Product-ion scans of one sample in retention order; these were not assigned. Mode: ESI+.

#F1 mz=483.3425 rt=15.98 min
x = np.array([95.0894,105.0603,117.0888,146.0645,279.1201,281.1756,304.0649,305.0678,347.2179,355.2182,407.2352,411.2795,433.2247,481.3242])
i = np.array([54,61,81,52,58,81,53,78,93,54,56,72,56,100])

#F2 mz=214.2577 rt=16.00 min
x = np.array([94.0591,95.0074,97.0602,99.0414,105.0614,115.0491,116.0441,119.9102,120.9734,126.0367,130.0588,140.0512,141.0488,169.0648])
i = np.array([36,50,45,36,100,57,52,15,24,34,46,33,52,45])

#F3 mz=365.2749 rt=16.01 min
x = np.array([105.0724,107.0831,120.0421,121.1044,133.0940,262.2048,270.0732,287.2534,307.2725,321.2216,331.1555,350.2258,363.3026,365.2749])
i = np.array([8,15,7,10,8,12,8,8,39,7,14,9,16,100])

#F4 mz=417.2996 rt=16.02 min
x = np.array([105.0721,107.0816,133.0592,302.1037,325.2569,337.2426,345.2505,363.2655,364.2682,381.2703,382.2789,399.3040,400.2941,417.2944])
i = np.array([15,14,10,25,11,10,20,62,17,48,33,15,24,100])

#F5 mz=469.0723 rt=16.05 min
x = np.array([274.0526,299.0584,301.0808,302.0605,335.0333,346.0197,361.0426,362.0383,363.0258,378.9928,389.0452,394.9939,467.3062,469.0704])
i = np.array([4,4,4,4,6,4,4,4,16,4,4,6,7,100])

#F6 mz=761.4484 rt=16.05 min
x = np.array([292.1237,318.2364,347.2254,353.2563,365.2901,375.1777,409.2075,412.2856,421.2984,457.2812,538.3259,743.4125,744.4254,761.4387])
i = np.array([18,28,17,26,17,19,24,20,18,30,17,32,44,100])

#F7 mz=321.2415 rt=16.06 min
x = np.array([97.0552,105.0811,119.0852,130.0708,134.0580,135.1114,261.0842,269.2144,277.1104,301.2154,302.2046,303.3073,319.1289,319.2019])
i = np.array([43,86,67,42,44,49,43,45,53,100,91,43,80,53])

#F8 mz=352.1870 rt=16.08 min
x = np.array([91.0515,105.0605,107.0470,112.0417,140.0321,146.0946,175.0991,271.2031,281.0888,319.2277,321.6852,328.8428,335.0865,337.2364])
i = np.array([29,43,22,100,36,38,31,28,28,25,26,26,34,39])

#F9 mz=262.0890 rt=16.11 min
x = np.array([97.0093,98.0036,99.0246,100.0223,107.0832,112.0250,113.0422,119.0839,122.0689,126.0351,127.0397,128.0266,130.0631,262.0912])
i = np.array([6,3,34,6,4,3,10,4,4,100,11,11,7,83])

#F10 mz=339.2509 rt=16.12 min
x = np.array([159.0612,233.2926,267.1743,269.0863,283.1773,284.1371,291.1645,291.2314,292.2269,295.0419,302.2272,303.2259,305.3070,337.1553])
i = np.array([47,45,65,55,51,44,48,51,46,72,62,70,45,100])

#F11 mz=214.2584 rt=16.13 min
x = np.array([90.8940,115.0604,116.0453,117.0564,131.0686,151.8400,185.1172])
i = np.array([3,100,12,25,19,5,21])

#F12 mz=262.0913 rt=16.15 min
x = np.array([97.0093,97.9987,99.0203,103.0465,112.0211,113.0335,115.0264,119.0519,126.0356,127.0375,128.0370,154.0621,245.1084,260.1671])
i = np.array([11,6,29,3,3,7,3,3,100,15,4,3,5,3])

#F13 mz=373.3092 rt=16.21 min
x = np.array([93.0649,105.0730,107.0887,109.0804,130.0613,298.1426,321.2460,326.1680,339.2427,340.1901,341.2029,342.1917,356.2022,371.2481])
i = np.array([12,41,11,12,12,12,16,19,41,16,28,28,15,100])

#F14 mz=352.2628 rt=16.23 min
x = np.array([91.0478,94.0605,117.0724,118.0612,119.0841,134.0987,259.2001,261.0634,278.1888,303.0957,315.1704,334.2335,350.2363,352.2610])
i = np.array([7,5,4,4,11,24,4,4,4,5,5,4,7,100])

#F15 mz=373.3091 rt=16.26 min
x = np.array([93.0676,105.0677,107.0830,272.1712,321.2501,341.2005,354.2502,355.2025,355.3022,356.2757,357.2696,359.1669,371.1235,371.2446])
i = np.array([29,44,48,29,20,31,27,43,30,34,24,21,25,100])

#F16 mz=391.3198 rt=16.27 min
x = np.array([92.0262,93.0632,107.0805,112.0705,272.1215,309.2409,315.3010,322.1412,338.2604,354.3024,355.2607,373.2974,377.0701,389.2226])
i = np.array([54,100,88,55,61,61,64,53,55,61,98,97,60,54])

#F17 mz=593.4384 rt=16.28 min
x = np.array([267.0952,293.1711,294.1696,310.1414,313.0624,321.2005,353.1484,373.2703,395.1704,413.3056,463.2474,571.3018,591.3615,593.4361])
i = np.array([1,3,1,1,3,7,1,1,1,2,2,1,3,100])

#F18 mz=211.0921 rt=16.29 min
x = np.array([113.0366,114.0393,115.0534,116.0544,139.0537,140.0490,141.0545,142.0636,167.0618,168.0685,169.0759,193.0811,211.0927])
i = np.array([4,3,100,12,6,29,8,5,4,8,12,2,5])

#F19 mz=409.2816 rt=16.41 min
x = np.array([128.0660,261.1235,273.1136,280.1316,281.1265,330.6870,352.2704,355.2546,357.2127,359.2415,387.2306,389.1013,407.2329,409.2833])
i = np.array([4,4,4,5,4,4,5,6,5,4,4,4,4,100])

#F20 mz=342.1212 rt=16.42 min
x = np.array([95.0801,105.0614,130.0638,133.0946,269.2289,271.2001,283.2346,288.2249,295.1764,307.1869,323.1478,325.2526,334.0842,340.0631])
i = np.array([100,60,87,50,46,56,44,51,48,47,63,49,50,67])

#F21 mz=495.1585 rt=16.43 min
x = np.array([302.1835,307.1301,308.2870,336.1050,352.2867,353.2779,357.1342,364.1077,368.3145,370.2862,373.2433,458.3199,476.2995,493.1619])
i = np.array([20,25,20,100,18,24,19,57,57,34,19,32,25,71])

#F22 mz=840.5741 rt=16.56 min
x = np.array([269.1847,355.2594,373.2714,374.2669,416.1922,419.2253,431.2743,431.8170,432.2771,433.2827,434.2825,434.4159,817.5764,840.5701])
i = np.array([3,4,6,6,3,4,81,3,100,82,11,4,3,12])

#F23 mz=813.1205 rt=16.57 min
x = np.array([319.2442,337.2539,355.2623,356.2657,371.2561,373.2735,374.2721,391.2822,781.5611,799.5722])
i = np.array([3,5,100,2,4,80,3,7,3,12])

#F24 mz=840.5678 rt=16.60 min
x = np.array([355.2605,417.3193,431.2800,431.7941,432.2789,433.2807,434.2820,435.2379,435.3399,436.2549,450.3056,451.2758,473.2905,840.5687])
i = np.array([4,2,76,2,100,54,11,3,5,2,2,2,2,22])

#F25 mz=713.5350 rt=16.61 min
x = np.array([105.0658,109.0984,147.1156,269.2289,287.2372,288.2355,305.2468,306.2442,337.2486,355.2625,356.2672,373.2710,374.2763,375.2805])
i = np.array([7,8,5,15,48,13,26,5,6,100,31,94,31,6])

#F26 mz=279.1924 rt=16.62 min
x = np.array([103.0506,105.0622,132.0524,145.0846,159.1210,177.8786,251.0590,272.1642,273.2058,277.1812,279.1936])
i = np.array([4,5,1,2,3,4,3,4,2,2,100])

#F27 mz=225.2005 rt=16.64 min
x = np.array([100.1085,101.1122,143.1188])
i = np.array([100,11,7])

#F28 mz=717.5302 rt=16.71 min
x = np.array([255.2073,273.2231,289.2438,307.1788,309.2051,355.2630,356.2686,357.2640,373.2752,374.2749,405.2438,426.3330,715.5060,717.5304])
i = np.array([16,24,14,14,25,100,17,16,84,13,19,14,13,23])

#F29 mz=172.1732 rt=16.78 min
x = np.array([116.1063,117.1072,130.1579,131.1575])
i = np.array([100,7,34,9])

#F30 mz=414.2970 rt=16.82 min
x = np.array([121.0990,321.2606,337.1824,339.1746,340.2608,341.1289,353.2000,354.1985,355.2050,363.2765,369.2099,384.2015,386.1980,414.2954])
i = np.array([19,19,15,50,15,12,24,49,11,11,13,21,38,100])

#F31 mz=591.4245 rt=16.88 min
x = np.array([274.1020,315.1875,348.1055,399.1807,416.2451,429.2271,464.1169,479.2455,494.2798,526.1671,573.4298,589.2322,589.4044,591.4174])
i = np.array([1,1,1,1,1,1,1,1,1,1,1,1,1,100])

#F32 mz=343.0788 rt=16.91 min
x = np.array([97.0644,104.0497,116.1076,117.1055,118.0357,130.1545,172.1711,248.1347,265.0551,266.0629,282.0563,293.0977,297.0287,343.0787])
i = np.array([3,3,78,12,6,32,18,2,3,3,4,3,6,100])

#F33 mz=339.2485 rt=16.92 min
x = np.array([103.0353,111.0824,130.0334,212.0928,250.1527,257.1767,269.1599,282.1307,295.1251,303.2118,309.2256,323.0567,325.0860,337.2160])
i = np.array([55,29,24,29,30,100,28,23,31,40,25,25,55,37])

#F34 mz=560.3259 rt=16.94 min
x = np.array([353.2008,354.2004,368.2214,369.2195,383.2454,384.2491,385.2529,558.3022,560.3254])
i = np.array([56,11,14,3,100,25,3,4,5])

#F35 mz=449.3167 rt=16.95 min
x = np.array([105.0637,109.1030,301.1313,302.1377,317.1529,318.1694,321.2583,339.2634,368.3097,414.2987,415.3012,432.3049,447.2961,449.3216])
i = np.array([4,3,4,6,4,8,5,17,4,100,35,9,7,66])

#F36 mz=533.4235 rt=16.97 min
x = np.array([298.1357,355.2652,357.1238,359.2153,398.2294,415.3049,432.2934,481.2767,489.2284,500.3669,503.3345,517.3391,519.3062,531.3433])
i = np.array([39,37,35,29,31,30,42,38,41,31,97,33,33,100])

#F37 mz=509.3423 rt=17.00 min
x = np.array([291.1182,330.1725,339.1818,340.1361,355.2652,376.1186,407.2596,414.2958,451.3064,452.3058,473.2767,506.3499,507.3461,509.3497])
i = np.array([3,4,4,3,5,4,3,8,21,11,4,5,5,100])

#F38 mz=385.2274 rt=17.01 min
x = np.array([95.0821,312.1501,313.1667,328.1990,337.1579,338.1694,339.1692,340.1519,353.1746,354.1791,369.2050,370.2071,371.2132,383.2173])
i = np.array([10,12,11,9,10,21,13,9,18,16,21,100,23,9])

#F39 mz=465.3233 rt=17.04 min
x = np.array([339.1916,364.3280,365.3046,382.3260,400.3437,412.2748,414.2958,415.3101,428.3211,429.3323,446.3313,447.3327,463.2848,465.3179])
i = np.array([3,4,3,12,4,3,24,4,6,3,4,4,8,100])

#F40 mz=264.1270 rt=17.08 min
x = np.array([94.0340,106.0404,108.0554,121.0494,122.0548,123.0632,133.0497,139.0236,148.0618,164.0185,165.0159,196.0681,208.0669,264.1245])
i = np.array([3,13,4,100,26,19,4,6,37,11,4,12,8,28])

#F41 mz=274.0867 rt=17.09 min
x = np.array([94.0604,107.0535,115.0510,129.0607,135.1022,136.0848,159.0645,229.0600,246.0887,247.0873,257.1267,258.1296,272.2255,274.0844])
i = np.array([1,1,1,1,1,1,1,1,1,1,2,2,1,100])

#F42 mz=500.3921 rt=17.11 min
x = np.array([91.0489,107.0841,109.1057,289.2069,361.2772,363.2570,393.3105,411.3305,429.3277,430.3378,447.3494,448.3665,466.2936,498.3349])
i = np.array([15,15,15,14,22,13,13,46,65,29,35,15,17,100])

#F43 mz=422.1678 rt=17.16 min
x = np.array([91.0506,263.0789,291.0702,292.0783,309.0841,344.2521,345.2642,376.1686,380.2784,386.2709,389.2507,404.2854,405.2832,422.1717])
i = np.array([6,31,12,7,45,12,8,15,9,15,7,55,12,100])

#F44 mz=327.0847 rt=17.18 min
x = np.array([105.0611,112.0140,121.0604,269.0422,271.0727,281.0439,296.0229,297.0392,310.1149,312.0624,313.0679,325.1810,325.2726,327.0835])
i = np.array([4,2,2,6,2,2,2,3,2,28,5,3,4,100])

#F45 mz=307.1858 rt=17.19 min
x = np.array([95.0930,103.0541,105.0631,120.0943,152.1350,270.2366,271.2435,272.1911,274.1503,275.1215,277.1489,287.2453,288.1612,307.1890])
i = np.array([9,9,28,8,9,9,8,8,10,8,8,10,42,100])

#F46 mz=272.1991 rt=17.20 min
x = np.array([99.0789,105.0664,106.0601,115.0435,117.0631,118.0630,119.0682,132.0820,134.0920,144.0769,146.0831,270.2034,270.2747,272.1996])
i = np.array([7,5,9,6,4,15,5,7,4,5,4,4,5,100])

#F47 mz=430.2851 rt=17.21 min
x = np.array([255.1743,268.1035,282.1014,289.1404,297.1149,337.2352,343.6808,393.2588,395.2612,411.2891,412.2878,413.2925,414.2934,428.3150])
i = np.array([30,43,38,36,37,43,32,53,32,100,65,69,49,95])

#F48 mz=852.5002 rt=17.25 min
x = np.array([105.0686,135.1358,339.1032,379.2350,380.1550,387.2670,405.2540,447.2392,450.3041,475.3367,477.2335,488.2297,731.1944,838.4445])
i = np.array([24,26,27,100,36,34,40,56,27,24,26,25,27,29])

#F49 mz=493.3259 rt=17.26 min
x = np.array([107.0824,130.1543,134.0969,274.0951,321.2491,329.2037,355.2981,357.2193,359.2432,384.3013,414.2974,456.3063,491.2524,491.3243])
i = np.array([25,14,12,17,21,30,20,14,83,25,100,14,16,14])

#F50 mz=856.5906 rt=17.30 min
x = np.array([321.2547,322.2640,339.2693,340.2687,410.2846,414.2965,415.3027,416.3091,432.3068,433.3129,434.3191,450.3184,451.3237,452.3218])
i = np.array([6,4,13,10,13,49,47,11,21,24,8,74,100,24])

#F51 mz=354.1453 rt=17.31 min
x = np.array([105.0734,117.0876,125.0952,140.0421,255.0717,301.2096,307.2143,309.1515,320.0959,320.2346,334.2336,337.1912,339.2537,352.1574])
i = np.array([48,43,49,55,59,72,76,50,50,61,70,100,44,43])

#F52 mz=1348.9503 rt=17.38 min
x = np.array([414.3002,415.3017,416.3035,432.3104,433.3145,434.3107,450.3200,451.3230,452.3243,494.2841,899.6348,900.6381,901.6387,902.6398])
i = np.array([100,29,6,66,21,2,87,33,6,4,96,59,19,5])

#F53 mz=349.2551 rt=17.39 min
x = np.array([95.0037,98.0546,119.0968,133.0748,134.0909,261.0879,261.1958,297.1750,329.1578,330.1742,332.7408,333.0796,343.1121,347.1501])
i = np.array([54,49,57,100,49,55,50,48,74,61,76,99,51,74])

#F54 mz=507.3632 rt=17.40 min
x = np.array([304.1854,319.1925,411.2726,414.2965,419.2267,446.1282,451.2990,461.2623,475.9897,478.2797,493.3162,495.3401,505.3122,507.3641])
i = np.array([1,1,1,2,1,1,1,1,1,2,1,1,14,100])

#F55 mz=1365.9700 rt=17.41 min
x = np.array([414.2973,415.3038,432.3116,433.3088,450.3199,451.3221,452.3292,472.3035,899.6340,900.6328,916.6576,917.6655,921.6149,922.6118])
i = np.array([33,6,31,7,100,29,6,39,31,23,20,10,18,6])

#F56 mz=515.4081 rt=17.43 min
x = np.array([91.0505,95.0780,283.2389,287.2362,299.2247,303.1624,307.1298,335.1712,353.2743,452.2815,461.1927,479.2677,500.1818,513.3275])
i = np.array([84,67,60,73,60,62,59,72,77,77,64,64,83,100])

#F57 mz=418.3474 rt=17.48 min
x = np.array([109.1027,294.2788,302.0989,302.2476,312.2880,313.2815,327.2683,330.2979,364.3183,365.3268,382.3313,383.3363,400.3401,401.3390])
i = np.array([5,14,8,5,27,15,5,9,28,7,100,25,78,13])

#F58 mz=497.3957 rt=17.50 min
x = np.array([105.0669,252.1083,270.0901,275.1811,289.2167,333.1075,377.2418,413.2612,426.2635,428.7067,444.2990,453.2233,479.3048,495.2889])
i = np.array([83,35,30,29,29,34,34,100,49,29,30,37,33,49])

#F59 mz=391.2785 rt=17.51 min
x = np.array([95.0809,105.0652,109.0960,121.0763,311.1906,319.2463,322.2584,337.2516,347.1680,355.2600,356.2691,363.1720,372.2075,389.2061])
i = np.array([8,20,13,8,9,9,8,24,11,100,15,8,9,17])

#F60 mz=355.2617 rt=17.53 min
x = np.array([91.0519,95.0756,105.0662,119.0813,255.1978,273.1690,287.1982,303.2242,319.2355,321.2433,326.3967,339.1941,353.2281,355.2607])
i = np.array([5,7,9,10,5,6,7,9,6,7,6,6,5,100])

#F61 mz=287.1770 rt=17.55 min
x = np.array([95.0659,105.0705,107.0643,136.0934,149.1153,256.1216,257.1290,258.1205,269.2214,271.1473,272.1463,273.1539,285.1926,287.1730])
i = np.array([1,2,1,2,2,1,4,2,2,7,10,2,1,100])

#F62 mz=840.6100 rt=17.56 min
x = np.array([109.0674,124.0583,271.1936,299.1249,353.2510,415.3017,421.2808,440.2451,450.3195,451.3277,452.2007,452.3239,453.1883,562.7064])
i = np.array([39,44,38,35,36,85,51,40,77,100,38,60,65,49])

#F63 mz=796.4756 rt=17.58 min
x = np.array([297.0700,325.1175,355.2630,373.2667,405.2669,407.2379,409.1784,443.2378,472.3240,479.2619,482.2585,515.2599,596.3488,796.4741])
i = np.array([3,3,4,4,3,4,5,5,3,6,3,4,6,100])

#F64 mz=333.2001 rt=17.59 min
x = np.array([95.0808,105.0672,177.8305,247.1440,276.1650,279.1801,299.2015,301.2226,314.1733,317.2105,319.1006,319.9047,331.2130,333.1998])
i = np.array([8,14,7,6,10,9,9,6,6,12,7,8,10,100])

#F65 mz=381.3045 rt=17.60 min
x = np.array([91.0516,96.0728,105.0709,110.1040,128.0644,263.1370,273.1854,282.3269,302.1815,303.1676,366.1395,378.3124,379.3048,381.3083])
i = np.array([14,13,28,14,13,19,13,14,18,15,19,15,41,100])

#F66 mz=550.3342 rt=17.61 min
x = np.array([289.1549,291.1618,301.2520,320.1610,331.2178,355.2670,414.3001,435.2412,436.2459,492.2951,531.3989,547.2916,548.3204,548.5980])
i = np.array([43,42,52,47,63,61,42,60,44,100,51,46,89,41])

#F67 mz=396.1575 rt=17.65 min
x = np.array([98.0917,105.0651,121.0229,246.0953,274.0886,292.0979,293.0930,295.2322,359.2400,363.2302,377.0709,377.2590,394.3078,396.1580])
i = np.array([2,10,5,6,5,13,2,2,2,2,8,2,2,100])

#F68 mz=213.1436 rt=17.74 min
x = np.array([94.0611,95.0563,96.0606,103.0473,107.0578,115.0654,121.0759,122.0817,123.0792,131.0738,138.1285,140.0465,141.0500,213.1414])
i = np.array([7,22,8,5,34,7,82,100,8,5,7,6,5,10])

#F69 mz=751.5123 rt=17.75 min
x = np.array([363.2495,364.2535,365.2541,389.2711,411.2501,412.2566])
i = np.array([100,24,4,2,25,9])

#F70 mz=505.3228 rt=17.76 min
x = np.array([131.0756,288.0544,319.1730,326.1179,331.2110,377.2470,386.2006,389.2490,413.3448,435.2047,502.6663,503.3316,503.4215,505.3184])
i = np.array([1,1,1,1,2,1,1,1,1,1,1,1,1,100])

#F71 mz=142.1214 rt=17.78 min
x = np.array([99.0190,112.0173,113.0254,127.0092])
i = np.array([76,100,69,12])

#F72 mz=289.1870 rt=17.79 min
x = np.array([95.0794,111.0439,113.0269,115.9851,127.0495,130.0615,148.1120,164.0520,194.1122,269.1649,271.1537,274.9586,287.1926,289.1873])
i = np.array([7,9,7,5,7,6,9,4,9,6,4,3,21,100])

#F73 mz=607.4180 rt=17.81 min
x = np.array([289.1882,303.1345,341.1985,356.2732,363.2510,364.2464,372.2431,471.2837,553.3435,571.3405,572.3636,589.3940,590.4507,607.4141])
i = np.array([10,2,4,3,4,2,2,3,2,2,2,2,2,100])

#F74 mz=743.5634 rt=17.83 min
x = np.array([100.0364,102.0886,326.3030,327.3090,339.0798,357.0851,367.3352,389.2545,401.2294,406.2914,411.2469,625.4590,741.5360,743.5616])
i = np.array([4,9,5,2,1,8,1,1,2,2,2,2,1,100])

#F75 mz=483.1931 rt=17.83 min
x = np.array([271.1293,286.1655,287.1723,302.1869,303.1903,316.2039,317.2139,348.1711,413.3057,414.3120,428.3181,431.3226,447.3254,483.1932])
i = np.array([5,4,7,100,14,25,10,4,6,5,10,7,5,87])

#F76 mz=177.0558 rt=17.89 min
x = np.array([92.9028,104.0564,105.0551,106.0655,107.0508,120.0477,121.0215,121.0692,122.0706,123.0843,135.1117,139.0764,149.0149,153.8265])
i = np.array([26,35,44,19,38,26,34,37,45,100,36,27,47,10])

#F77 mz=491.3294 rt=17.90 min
x = np.array([119.0823,289.1823,363.2253,377.0953,384.0454,384.3283,404.1514,429.3001,430.3033,457.3041,472.2924,474.2884,489.3100,491.3279])
i = np.array([6,5,4,4,5,4,4,5,5,8,7,4,47,100])

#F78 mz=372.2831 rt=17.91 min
x = np.array([95.0729,100.0354,101.0536,102.0873,105.0645,109.0974,260.1735,303.2305,319.2340,320.2327,321.2551,326.3034,337.2041,355.2615])
i = np.array([5,6,4,30,4,9,10,4,100,14,5,8,6,12])

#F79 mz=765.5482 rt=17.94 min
x = np.array([319.2331,323.1943,341.2195,357.0884,365.3076,405.2145,423.2215,465.3297,565.4304,566.4341,665.4510,666.4341,762.3176,765.5421])
i = np.array([3,5,4,3,5,4,5,7,5,6,7,4,4,100])

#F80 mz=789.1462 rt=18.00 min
x = np.array([321.0762,322.0782,349.0670,377.0654,378.0673,395.0751,396.0791,397.0841])
i = np.array([24,7,4,49,17,100,35,6])

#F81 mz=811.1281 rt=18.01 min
x = np.array([130.0535,290.0751,321.2383,382.2821,417.0522,418.0582,419.0652,436.0828,436.2094,458.0828,459.0779,460.1038,492.2705,796.4233])
i = np.array([10,8,8,9,100,76,21,12,8,24,9,11,7,7])

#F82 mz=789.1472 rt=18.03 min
x = np.array([321.0752,322.0771,349.0691,377.0634,378.0683,379.0713,395.0752,396.0785,397.0833])
i = np.array([26,8,6,53,18,2,100,31,5])

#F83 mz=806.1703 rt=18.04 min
x = np.array([321.0770,322.0803,349.0680,377.0648,378.0690,379.0687,395.0748,396.0776,397.0823])
i = np.array([14,6,3,51,26,4,100,46,8])

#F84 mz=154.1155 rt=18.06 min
x = np.array([89.0330,91.0590,93.0525,96.0583,102.0305,104.0679,106.0767,108.0743,115.0519,129.0408,130.0642,141.0752,142.0679,143.0642])
i = np.array([20,14,100,20,15,20,35,14,89,22,21,25,18,33])

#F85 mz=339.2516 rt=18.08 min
x = np.array([95.0837,105.0387,121.0977,142.0826,253.1727,266.1798,268.2014,275.2455,281.1983,286.2221,303.2244,305.3087,324.1615,337.1685])
i = np.array([27,35,100,28,26,29,28,33,26,26,87,27,26,48])

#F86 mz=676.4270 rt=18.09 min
x = np.array([122.0577,309.2915,338.2646,339.2594,355.2864,379.2483,438.3338,439.3326,456.3436,457.3519,605.3702,658.4241,659.4227,676.4248])
i = np.array([15,6,12,5,29,8,14,9,60,15,8,20,13,100])

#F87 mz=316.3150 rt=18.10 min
x = np.array([106.1045,107.0326,111.0684,255.2220,256.2703,263.1641,272.1672,296.3571,298.1736,299.1408,300.1444,314.1553,314.2855,316.3176])
i = np.array([4,3,4,5,4,3,4,3,4,3,5,7,7,100])

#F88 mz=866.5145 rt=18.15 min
x = np.array([99.9418,294.1238,298.1685,310.0737,338.1593,360.1515,378.2242,397.2468,420.1581,423.2482,427.2673,429.2055,523.3116,849.5085])
i = np.array([59,61,57,63,100,58,62,72,68,59,70,63,66,70])

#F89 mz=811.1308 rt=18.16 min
x = np.array([102.0896,379.1286,380.2166,389.2720,397.2849,401.0917,407.3305,417.0544,418.0860,435.0682,449.3331,458.0708,476.1877,699.2378])
i = np.array([19,20,19,19,19,19,21,100,25,33,26,26,28,19])

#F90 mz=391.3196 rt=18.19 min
x = np.array([99.0478,105.0734,109.0995,119.0844,121.1008,133.1176,145.1013,308.1220,321.2470,338.3307,361.1938,361.3174,372.2394,389.2388])
i = np.array([44,100,63,37,46,37,35,33,38,33,44,33,60,38])

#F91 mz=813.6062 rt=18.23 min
x = np.array([95.0902,102.0838,116.0860,140.0674,326.2986,358.1552,365.1753,389.2714,401.2292,423.1779,430.1635,486.3231,496.2410,813.6080])
i = np.array([11,28,13,13,18,14,17,23,20,12,14,14,12,100])

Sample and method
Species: Bacteria (unidentified marine isolate)
Acquired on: micrOTOF-Q II
Preparation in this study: Cultures in A1 liquid medium extracted with ethyl acetate; reverse phase C18 LC-MS on micrOTOF-Q II, electrospray positive mode.
Medium: A1 liquid medium
Extract: ethyl acetate
Material: bacterial culture extract
Insecticidal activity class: C
Method: C18 reverse phase, ESI positive, micrOTOF-Q II
Dataset: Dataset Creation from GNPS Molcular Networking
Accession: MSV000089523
